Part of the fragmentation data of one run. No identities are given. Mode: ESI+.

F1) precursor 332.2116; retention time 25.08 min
peak|m/e|int
1|98.9845|3411
2|242.8640|503
3|258.8771|446
4|259.8773|1037
5|260.8746|3211
6|268.2633|929
7|269.2665|2163
8|270.2697|7216
9|271.2725|775
10|285.1734|391
11|285.8561|542
12|286.8540|1264
13|289.1129|604
14|303.1836|554
15|303.8671|1529
16|304.8644|4126
17|305.2163|522
18|332.2121|10000

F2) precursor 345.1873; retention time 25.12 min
peak|m/e|int
1|57.0706|396
2|69.0703|348
3|71.0860|372
4|95.0859|439
5|109.1011|339
6|255.1567|631
7|266.2480|806
8|272.8726|350
9|273.1677|479
10|283.2460|1011
11|284.2582|9189
12|285.1731|810
13|285.2620|670
14|287.1454|642
15|293.1094|1060
16|303.1840|1307
17|311.1178|407
18|345.1871|10000

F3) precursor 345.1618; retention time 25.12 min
peak|m/e|int
1|69.0703|358
2|81.0702|371
3|83.0860|320
4|89.0598|331
5|95.0860|445
6|255.1571|668
7|266.2486|733
8|272.8737|333
9|273.1668|520
10|283.2455|758
11|284.2582|10000
12|285.1727|1010
13|285.2608|546
14|287.1467|585
15|293.1096|961
16|303.1841|1180
17|311.1203|400

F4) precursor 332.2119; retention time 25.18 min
peak|m/e|int
1|98.9845|3425
2|176.9890|331
3|242.8636|475
4|258.8774|312
5|259.8774|1061
6|260.8748|3283
7|268.2633|796
8|269.2668|1926
9|270.2697|6682
10|271.2728|784
11|285.8569|333
12|286.8537|1030
13|289.1133|299
14|303.1838|360
15|303.8669|1328
16|304.8646|4051
17|305.2170|398
18|332.2122|10000

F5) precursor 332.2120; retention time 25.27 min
peak|m/e|int
1|98.9846|3338
2|176.9890|354
3|242.8636|506
4|258.8769|403
5|259.8774|1121
6|260.8747|3475
7|268.2630|784
8|269.2669|1918
9|270.2698|6903
10|271.2730|652
11|285.8555|554
12|286.8539|1268
13|302.8667|319
14|303.1841|312
15|303.8674|1321
16|304.8646|4172
17|305.2178|333
18|332.2124|10000

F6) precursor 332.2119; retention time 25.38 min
peak|m/e|int
1|98.9845|3240
2|176.9889|337
3|210.0560|269
4|242.8636|413
5|258.8775|344
6|259.8776|1015
7|260.8747|3204
8|268.2633|776
9|269.2665|1795
10|270.2698|6613
11|271.2727|643
12|285.8564|446
13|286.8541|1000
14|302.8659|303
15|303.8679|1294
16|304.8643|3703
17|305.2178|285
18|332.2122|10000

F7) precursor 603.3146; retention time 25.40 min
peak|m/e|int
1|71.8952|127
2|83.8788|119
3|83.9258|139
4|104.1072|1030
5|483.3629|235
6|484.3715|161
7|603.3126|10000

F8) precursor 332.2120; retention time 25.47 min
peak|m/e|int
1|57.0706|315
2|98.9846|3365
3|176.9890|352
4|210.0563|255
5|242.8642|545
6|258.8774|474
7|259.8775|1203
8|260.8747|3559
9|268.2634|876
10|269.2666|2110
11|270.2697|7206
12|271.2730|764
13|285.8566|376
14|286.8542|1056
15|302.8673|256
16|303.8671|1341
17|304.8646|4208
18|332.2124|10000

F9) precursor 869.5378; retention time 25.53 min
peak|m/e|int
1|67.0155|1322
2|104.1073|2001
3|154.9691|160
4|167.7902|147
5|201.1338|167
6|672.4633|188
7|737.4919|823
8|859.5243|194
9|869.5372|10000

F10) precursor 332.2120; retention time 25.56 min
peak|m/e|int
1|98.9845|3190
2|104.1072|228
3|176.9890|307
4|210.0558|316
5|242.8644|401
6|258.8771|309
7|259.8773|869
8|260.8747|2793
9|268.2634|705
10|269.2665|1719
11|270.2697|6287
12|271.2725|618
13|285.8566|374
14|286.8537|889
15|302.8650|269
16|303.8676|1252
17|304.8644|3305
18|332.2122|10000

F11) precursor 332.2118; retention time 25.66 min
peak|m/e|int
1|57.0705|280
2|98.9846|3826
3|176.9889|437
4|180.8638|257
5|242.8638|496
6|258.8764|504
7|259.8778|1075
8|260.8748|3395
9|268.2637|897
10|269.2668|2056
11|270.2698|7431
12|271.2723|622
13|285.8559|295
14|286.8541|1050
15|302.8665|325
16|303.8677|1318
17|304.8645|3722
18|332.2123|10000

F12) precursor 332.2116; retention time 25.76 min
peak|m/e|int
1|95.0860|246
2|98.9846|3868
3|176.9886|307
4|210.0560|253
5|242.8639|522
6|258.8774|352
7|259.8777|1156
8|260.8748|3191
9|268.2635|832
10|269.2666|1790
11|270.2699|6565
12|271.2728|731
13|285.8570|415
14|286.8548|1033
15|302.8666|257
16|303.8676|1293
17|304.8647|3822
18|332.2124|10000

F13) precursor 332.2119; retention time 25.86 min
peak|m/e|int
1|57.0706|229
2|98.9845|3793
3|176.9887|474
4|180.8636|227
5|242.8636|501
6|258.8777|421
7|259.8774|1059
8|260.8747|3252
9|268.2636|712
10|269.2667|2055
11|270.2697|7006
12|271.2729|668
13|285.8564|260
14|286.8539|1161
15|302.8665|263
16|303.8669|1330
17|304.8646|3758
18|332.2123|10000

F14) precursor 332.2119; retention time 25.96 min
peak|m/e|int
1|57.0705|231
2|98.9845|3545
3|176.9893|356
4|210.0563|236
5|242.8637|304
6|258.8779|361
7|259.8776|876
8|260.8746|3012
9|268.2635|876
10|269.2667|2015
11|270.2698|6594
12|271.2724|715
13|285.8579|366
14|286.8535|1057
15|302.8667|272
16|303.8672|1167
17|304.8644|3579
18|332.2122|10000

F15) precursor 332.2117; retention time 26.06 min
peak|m/e|int
1|98.9845|3301
2|176.9891|309
3|210.0553|322
4|242.8639|555
5|258.8772|435
6|259.8774|1092
7|260.8746|3744
8|268.2632|794
9|269.2666|2011
10|270.2697|6923
11|271.2726|726
12|285.8570|453
13|286.8537|1106
14|302.8651|322
15|303.8672|1344
16|304.8644|3980
17|319.2126|317
18|332.2122|10000

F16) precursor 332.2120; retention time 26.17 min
peak|m/e|int
1|98.9845|3178
2|176.9889|292
3|210.0554|239
4|242.8637|402
5|258.8764|346
6|259.8778|935
7|260.8746|3063
8|268.2630|852
9|269.2666|1645
10|270.2697|6435
11|271.2725|571
12|285.8560|377
13|286.8538|1061
14|302.8666|263
15|303.8673|1258
16|304.8645|3712
17|319.2114|208
18|332.2122|10000

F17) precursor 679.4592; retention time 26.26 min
peak|m/e|int
1|71.0482|127
2|86.9259|131
3|89.0602|297
4|102.0389|133
5|133.0860|166
6|200.0063|126
7|209.1718|160
8|213.7969|136
9|349.6510|157
10|350.9904|183
11|679.4608|10000

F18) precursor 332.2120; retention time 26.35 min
peak|m/e|int
1|98.9846|3825
2|176.9891|351
3|180.8638|252
4|241.8669|226
5|242.8641|511
6|258.8767|382
7|259.8776|1158
8|260.8747|3482
9|268.2635|824
10|269.2665|2002
11|270.2699|7031
12|271.2732|720
13|285.8554|443
14|286.8537|1198
15|302.8674|314
16|303.8673|1397
17|304.8647|3961
18|332.2124|10000

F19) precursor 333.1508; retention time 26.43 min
peak|m/e|int
1|98.9846|4969
2|164.9996|655
3|176.9380|508
4|176.9890|592
5|180.8638|695
6|242.8636|1330
7|256.1304|543
8|260.8748|10000
9|261.8760|1193
10|271.2729|907
11|286.8542|3104
12|301.2013|1024
13|304.8645|9975
14|305.8659|1284
15|319.2117|4866
16|320.2138|782
17|331.1356|1215
18|333.1508|7141

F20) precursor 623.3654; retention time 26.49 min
peak|m/e|int
1|149.1325|344
2|175.1477|536
3|179.1066|319
4|193.1229|458
5|217.0212|391
6|217.1948|342
7|241.1952|406
8|259.2056|856
9|275.2005|322
10|277.2160|2507
11|278.2191|645
12|326.1334|355
13|327.1309|1246
14|341.1467|344
15|343.1440|1469
16|344.1445|2620
17|345.1412|10000
18|346.1437|1032

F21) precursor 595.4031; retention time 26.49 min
peak|m/e|int
1|277.2160|359
2|317.1785|10000
3|318.1820|750
4|335.1892|7871
5|336.1927|625
6|341.1455|1254

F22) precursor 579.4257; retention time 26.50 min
peak|m/e|int
1|301.2001|2549
2|302.2033|438
3|319.2116|10000
4|320.2141|1207
5|337.2217|2236
6|338.2244|304
7|339.1299|343

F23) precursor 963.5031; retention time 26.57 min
peak|m/e|int
1|241.1956|612
2|259.2058|1429
3|275.2008|838
4|277.2161|2622
5|323.1356|1627
6|325.1319|1421
7|326.1334|690
8|327.1315|1300
9|339.1299|1862
10|341.1468|10000
11|342.1511|2218
12|343.1432|7798
13|344.1446|3550
14|345.1411|6870
15|346.1443|620
16|684.2863|1151
17|685.2789|3757
18|963.5057|5005

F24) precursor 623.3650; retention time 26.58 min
peak|m/e|int
1|93.0702|303
2|149.0963|301
3|175.1482|349
4|193.1223|388
5|217.0208|370
6|259.2050|1094
7|277.2160|2399
8|278.2186|562
9|326.1332|359
10|327.1305|1300
11|343.1440|1154
12|344.1445|2581
13|345.1410|10000
14|346.1444|672

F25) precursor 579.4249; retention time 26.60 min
peak|m/e|int
1|301.2005|2676
2|302.2029|336
3|319.2115|10000
4|320.2139|1331
5|337.2220|1973

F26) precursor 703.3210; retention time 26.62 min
peak|m/e|int
1|89.0602|489
2|277.2169|497
3|317.1783|10000
4|318.1833|533
5|323.1352|511
6|323.1940|1340
7|324.1992|515
8|333.1750|555
9|335.1890|7505
10|339.1296|514
11|341.1459|2961
12|343.1414|1094
13|344.1450|565
14|345.1421|756
15|657.3156|944
16|675.3257|915
17|703.3181|2537

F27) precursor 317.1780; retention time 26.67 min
peak|m/e|int
1|56.9640|129
2|69.0688|182
3|81.0685|175
4|83.0842|202
5|95.0840|244
6|97.0996|218
7|109.0994|148
8|133.0991|135
9|135.1145|119
10|161.1304|119
11|217.1953|340
12|235.2056|180
13|251.2000|181
14|256.2260|216
15|258.8765|279
16|302.8675|212
17|315.1295|745
18|317.1783|10000

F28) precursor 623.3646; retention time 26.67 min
peak|m/e|int
1|93.0703|355
2|163.1483|383
3|175.1484|417
4|179.1069|341
5|193.1224|483
6|207.1383|303
7|217.0213|352
8|217.1954|304
9|241.1951|320
10|259.2056|989
11|277.2163|2386
12|278.2186|798
13|326.1349|493
14|327.1308|1274
15|343.1435|1220
16|344.1445|2756
17|345.1411|10000
18|346.1443|897

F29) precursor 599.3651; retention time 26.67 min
peak|m/e|int
1|59.0499|1547
2|67.0044|977
3|101.0601|444
4|117.0913|427
5|175.1481|614
6|193.1223|437
7|217.1956|434
8|259.2053|769
9|277.2161|2930
10|278.2197|686
11|321.1726|1931
12|327.1309|885
13|339.1821|1488
14|341.1435|448
15|343.1444|1409
16|344.1444|2900
17|345.1411|10000
18|346.1456|631

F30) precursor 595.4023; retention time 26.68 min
peak|m/e|int
1|66.9467|388
2|277.2155|861
3|317.1783|10000
4|318.1816|914
5|323.1348|556
6|335.1891|7280
7|336.1930|644
8|341.1450|3989
9|342.1485|322

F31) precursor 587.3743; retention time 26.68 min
peak|m/e|int
1|59.0499|420
2|319.2115|1006
3|331.1360|366
4|333.1506|10000
5|334.1538|1008
6|337.2213|330
7|343.1417|381

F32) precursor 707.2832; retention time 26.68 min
peak|m/e|int
1|259.2055|1487
2|275.2012|781
3|277.2162|4304
4|317.1781|7505
5|318.1812|1694
6|323.1352|1370
7|325.1318|1086
8|327.1316|1050
9|335.1887|5029
10|336.1931|1025
11|339.1303|1109
12|341.1461|10000
13|342.1503|2195
14|343.1430|7432
15|344.1442|2886
16|345.1411|8105
17|661.2865|1246
18|707.2859|2703

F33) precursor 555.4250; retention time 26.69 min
peak|m/e|int
1|301.2005|2244
2|313.2225|515
3|319.2115|10000
4|320.2138|1368
5|337.2221|2629
6|338.2233|349
7|341.1452|697
8|355.2336|342

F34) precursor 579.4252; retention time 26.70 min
peak|m/e|int
1|301.2005|2524
2|302.2030|311
3|319.2116|10000
4|320.2142|1299
5|337.2220|2048

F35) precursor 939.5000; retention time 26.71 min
peak|m/e|int
1|259.2055|1326
2|275.2007|1036
3|277.2160|2981
4|317.1781|1556
5|323.1353|1477
6|325.1324|1504
7|327.1309|1064
8|335.1901|1326
9|339.1296|2338
10|341.1471|9600
11|342.1514|2216
12|343.1436|7051
13|344.1448|3433
14|345.1409|6606
15|661.2911|2063
16|679.3102|1321
17|685.2795|3037
18|939.5114|10000

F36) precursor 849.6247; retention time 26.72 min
peak|m/e|int
1|317.1782|9863
2|318.1823|1000
3|335.1889|10000
4|335.2275|475
5|336.1925|519
6|341.1452|1254

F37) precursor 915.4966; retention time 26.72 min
peak|m/e|int
1|175.1486|1240
2|259.2063|1780
3|275.2008|1987
4|277.2159|3514
5|317.1772|3459
6|323.1350|2115
7|325.1325|1644
8|333.1736|1825
9|335.1897|2995
10|339.1293|3823
11|341.1484|10000
12|342.1472|1871
13|343.1443|8602
14|344.1449|3707
15|345.1408|9410
16|660.2914|1716
17|661.2828|6620
18|679.3093|3415

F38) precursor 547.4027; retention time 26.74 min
peak|m/e|int
1|104.1073|492
2|184.0733|5557
3|293.1779|2395
4|311.1890|10000
5|312.1925|764
6|329.1996|2114

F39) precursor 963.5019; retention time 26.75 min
peak|m/e|int
1|259.2051|1247
2|277.2169|3352
3|299.1958|1394
4|323.1344|1730
5|323.1944|2678
6|325.1329|983
7|327.1300|1179
8|339.1299|1755
9|341.1465|10000
10|342.1515|2401
11|343.1430|9229
12|344.1449|3806
13|345.1410|7290
14|673.2432|1064
15|684.2792|1610
16|685.2781|4221
17|703.2883|615
18|963.5037|6108

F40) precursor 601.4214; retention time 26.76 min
peak|m/e|int
1|59.0499|529
2|101.0601|814
3|193.1220|397
4|259.2060|644
5|277.2160|1530
6|278.2191|1220
7|279.2223|440
8|317.1474|394
9|323.1953|10000
10|324.1992|1088
11|327.1297|485
12|328.1347|643
13|329.1335|558
14|345.1408|3359
15|346.1445|3823
16|347.1432|3059

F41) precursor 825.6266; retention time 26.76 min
peak|m/e|int
1|311.1895|303
2|317.1449|1058
3|317.1779|10000
4|318.1816|1019
5|335.1552|488
6|335.1891|7085
7|336.1935|702

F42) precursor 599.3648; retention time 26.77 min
peak|m/e|int
1|81.0704|429
2|147.0804|386
3|161.0960|402
4|175.1486|532
5|193.1229|354
6|207.1377|325
7|217.1953|329
8|241.1969|351
9|259.2055|783
10|277.2158|2649
11|278.2190|685
12|323.1968|330
13|326.1347|382
14|327.1303|1415
15|343.1436|1348
16|344.1450|2676
17|345.1410|10000
18|346.1465|627

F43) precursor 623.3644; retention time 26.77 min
peak|m/e|int
1|93.0703|359
2|161.0961|309
3|163.1479|328
4|165.0909|364
5|175.1480|554
6|193.1223|362
7|207.1379|332
8|217.1950|371
9|259.2054|894
10|277.2161|2411
11|278.2191|596
12|323.1957|651
13|326.1339|341
14|327.1307|1387
15|343.1432|1418
16|344.1442|2759
17|345.1411|10000
18|346.1443|752

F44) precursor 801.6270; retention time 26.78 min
peak|m/e|int
1|293.1779|2074
2|311.1891|10000
3|312.1933|770
4|329.1999|2097

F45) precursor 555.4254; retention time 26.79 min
peak|m/e|int
1|301.2005|2578
2|302.2024|343
3|313.2220|562
4|319.2115|10000
5|320.2137|1429
6|337.2220|2419
7|338.2247|311

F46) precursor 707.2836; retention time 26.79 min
peak|m/e|int
1|217.1952|686
2|259.2053|1097
3|275.2001|999
4|277.2162|4270
5|278.2198|728
6|317.1444|1118
7|317.1793|668
8|323.1342|1406
9|325.1317|1266
10|327.1311|1013
11|339.1274|1201
12|341.1462|10000
13|342.1506|2372
14|343.1432|8247
15|344.1442|3247
16|345.1413|8428
17|661.2775|1135
18|707.2797|3020

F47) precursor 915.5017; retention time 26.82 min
peak|m/e|int
1|259.2060|964
2|275.2002|898
3|277.2163|1520
4|315.1297|580
5|317.1440|455
6|323.1370|1024
7|325.1319|908
8|327.1290|675
9|339.1287|2085
10|341.1480|5142
11|342.1483|1058
12|343.1440|4258
13|344.1453|1676
14|345.1412|3889
15|660.2821|901
16|661.2799|2568
17|679.2930|728
18|915.5078|10000

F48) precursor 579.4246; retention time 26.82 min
peak|m/e|int
1|66.9350|310
2|301.2006|2537
3|302.2037|385
4|311.1886|474
5|319.2116|10000
6|320.2140|1283
7|323.1436|314
8|323.1972|453
9|324.1462|402
10|324.1980|601
11|325.2015|365
12|337.2217|1984
13|341.1494|302

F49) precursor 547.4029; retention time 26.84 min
peak|m/e|int
1|184.0733|1053
2|293.1779|2272
3|311.1891|10000
4|312.1924|789
5|329.1997|2189

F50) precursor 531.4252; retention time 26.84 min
peak|m/e|int
1|277.1978|782
2|295.2115|5747
3|296.2137|736
4|313.2221|10000
5|314.2242|1266
6|331.2326|3452
7|332.2346|466

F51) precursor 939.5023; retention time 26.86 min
peak|m/e|int
1|259.2066|1349
2|277.2160|2876
3|299.1950|5020
4|323.1344|1746
5|325.1326|1818
6|327.1308|1340
7|339.1295|2988
8|341.1473|10000
9|342.1527|2496
10|343.1433|8940
11|344.1452|4170
12|345.1406|7598
13|649.2277|1523
14|649.7240|2469
15|650.2258|1515
16|661.2817|1478
17|685.2791|3792
18|939.5007|9521

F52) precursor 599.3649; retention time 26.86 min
peak|m/e|int
1|175.1483|560
2|179.1072|490
3|193.1225|503
4|259.2054|903
5|277.2166|2878
6|278.2200|688
7|327.1318|1403
8|343.1439|1302
9|344.1443|2986
10|345.1411|10000
11|346.1438|592

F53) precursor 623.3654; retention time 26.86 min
peak|m/e|int
1|66.9055|303
2|175.1479|508
3|179.1066|313
4|193.1223|309
5|217.1944|306
6|241.1947|366
7|259.2055|860
8|277.2160|2383
9|278.2196|488
10|311.1898|586
11|323.1947|646
12|326.1340|310
13|327.1302|1230
14|343.1441|1262
15|344.1447|2549
16|345.1411|10000
17|346.1440|802

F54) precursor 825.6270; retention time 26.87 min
peak|m/e|int
1|67.0345|431
2|311.1882|446
3|315.1291|892
4|317.1446|3625
5|317.1788|10000
6|318.1821|826
7|335.1543|1633
8|335.1893|7437
9|336.1926|622

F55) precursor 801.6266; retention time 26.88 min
peak|m/e|int
1|293.1780|2334
2|311.1892|10000
3|312.1924|679
4|329.1998|2156

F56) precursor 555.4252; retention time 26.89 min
peak|m/e|int
1|301.2006|2502
2|302.2031|306
3|313.2219|550
4|319.2115|10000
5|320.2140|1343
6|337.2220|2384
7|338.2251|333

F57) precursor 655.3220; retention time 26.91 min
peak|m/e|int
1|101.0600|440
2|293.1782|2527
3|299.1952|1458
4|300.2004|402
5|309.1742|449
6|311.1889|10000
7|312.1931|768
8|315.1300|607
9|317.1465|1335
10|319.2121|476
11|329.1996|2050
12|335.1563|459
13|611.3308|1142
14|627.3314|859
15|655.3215|7183

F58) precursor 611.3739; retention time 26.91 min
peak|m/e|int
1|89.0602|538
2|217.1958|494
3|315.1310|835
4|317.1455|1785
5|317.1785|357
6|331.1359|533
7|333.1509|10000
8|334.1531|1193
9|335.1569|663

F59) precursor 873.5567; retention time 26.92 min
peak|m/e|int
1|299.1955|10000
2|300.1988|2322
3|343.1401|421
4|873.5599|1969

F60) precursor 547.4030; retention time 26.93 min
peak|m/e|int
1|184.0741|901
2|293.1791|2485
3|311.1904|10000
4|312.1938|765
5|329.2010|2161

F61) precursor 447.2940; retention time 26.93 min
peak|m/e|int
1|57.0708|76
2|71.0864|116
3|91.0582|182
4|149.0239|449
5|293.1790|525
6|294.1825|76
7|311.1903|2195
8|312.1939|246
9|315.1303|110
10|317.1484|182
11|329.2008|486
12|335.1599|100
13|341.1466|122
14|361.0275|218
15|447.2947|10000

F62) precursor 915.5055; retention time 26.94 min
peak|m/e|int
1|257.1908|505
2|259.2071|701
3|275.2019|1212
4|277.2170|1561
5|317.1465|531
6|323.1380|1000
7|325.1327|699
8|327.1329|563
9|339.1300|1882
10|341.1495|5146
11|342.1538|1302
12|343.1451|4534
13|344.1464|1810
14|345.1424|3621
15|660.2850|984
16|661.2820|2708
17|679.2941|851
18|915.5099|10000

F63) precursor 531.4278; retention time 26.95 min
peak|m/e|int
1|277.1996|785
2|295.2128|6055
3|296.2151|669
4|313.2235|10000
5|314.2259|1097
6|331.2341|3418
7|332.2366|407

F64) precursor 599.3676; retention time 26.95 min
peak|m/e|int
1|59.0502|459
2|175.1491|573
3|207.1390|445
4|217.1967|449
5|259.2057|983
6|277.2174|2776
7|278.2198|820
8|323.1964|424
9|326.1347|411
10|327.1317|1163
11|343.1467|1194
12|344.1460|2815
13|345.1424|10000
14|346.1463|618

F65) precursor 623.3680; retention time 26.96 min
peak|m/e|int
1|81.0709|409
2|104.1078|535
3|147.0810|378
4|175.1487|399
5|193.1236|387
6|207.1391|350
7|217.0219|368
8|241.1966|406
9|259.2073|793
10|277.2174|1979
11|278.2201|620
12|311.1912|1164
13|323.1964|790
14|327.1316|1198
15|343.1447|1323
16|344.1458|2671
17|345.1427|10000
18|346.1452|721

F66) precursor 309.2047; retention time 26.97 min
peak|m/e|int
1|57.0344|343
2|59.0502|5181
3|117.0918|729
4|165.0369|381
5|193.0676|337
6|221.1524|491
7|237.0582|417
8|243.0691|605
9|255.0685|558
10|257.0835|595
11|261.1310|337
12|277.2000|1224
13|295.2126|9014
14|296.2155|1251
15|305.1205|1887
16|307.1366|10000
17|309.2047|7524

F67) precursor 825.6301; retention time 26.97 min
peak|m/e|int
1|235.2068|354
2|311.1901|358
3|315.1307|1462
4|317.1463|5420
5|317.1807|10000
6|318.1838|737
7|335.1563|2708
8|335.1916|6743
9|336.1958|584

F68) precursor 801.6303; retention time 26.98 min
peak|m/e|int
1|293.1794|2233
2|311.1906|10000
3|312.1935|584
4|329.2012|2098

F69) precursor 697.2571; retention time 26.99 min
peak|m/e|int
1|147.1170|432
2|175.1499|607
3|193.1211|447
4|241.1964|498
5|259.2082|1370
6|277.2180|4270
7|315.1320|531
8|317.1460|1298
9|323.1370|739
10|327.1326|617
11|333.1528|1329
12|334.1556|515
13|341.1470|10000
14|342.1506|1946
15|343.1439|8486
16|344.1470|2529
17|345.1425|4768
18|681.2889|409

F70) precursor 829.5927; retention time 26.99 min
peak|m/e|int
1|78.0821|534
2|95.0864|502
3|104.1078|916
4|174.7951|516
5|184.0753|741
6|299.1976|1802
7|318.1285|777
8|319.1433|3003
9|320.1466|3059
10|321.1420|10000
11|321.1747|950
12|336.1950|591
13|337.1541|858
14|338.1576|1154
15|339.1526|6343
16|432.2809|568
17|692.6280|635
18|737.3555|583

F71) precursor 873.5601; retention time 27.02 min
peak|m/e|int
1|299.1970|10000
2|300.2004|2126
3|301.2038|418
4|873.5687|1456

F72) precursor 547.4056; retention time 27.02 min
peak|m/e|int
1|184.0742|2866
2|293.1793|2349
3|311.1905|10000
4|312.1938|754
5|329.2010|2167

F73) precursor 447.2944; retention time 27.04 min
peak|m/e|int
1|57.0708|85
2|71.0864|105
3|85.1020|97
4|91.0584|158
5|104.1077|79
6|149.0240|549
7|293.1790|615
8|294.1825|103
9|309.1741|78
10|311.1904|2457
11|312.1929|324
12|315.1315|81
13|317.1492|139
14|329.2010|468
15|335.1562|93
16|361.0267|220
17|447.2948|10000

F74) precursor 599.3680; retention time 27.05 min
peak|m/e|int
1|59.0502|666
2|81.0708|353
3|165.0919|408
4|175.1486|428
5|193.1240|479
6|207.1385|387
7|217.1955|409
8|241.1968|482
9|259.2067|986
10|277.2173|2271
11|278.2195|496
12|323.1965|523
13|326.1363|403
14|327.1317|1259
15|343.1447|1354
16|344.1454|2859
17|345.1424|10000
18|346.1457|718

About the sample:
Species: Bathymodiolus puteoserpentis
MS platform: Q Exactive
Preparation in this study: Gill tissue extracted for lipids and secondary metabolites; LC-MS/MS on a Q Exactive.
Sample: material: gill tissue
Study: Bathymodiolus comp
Tags: metabolomics
Accession: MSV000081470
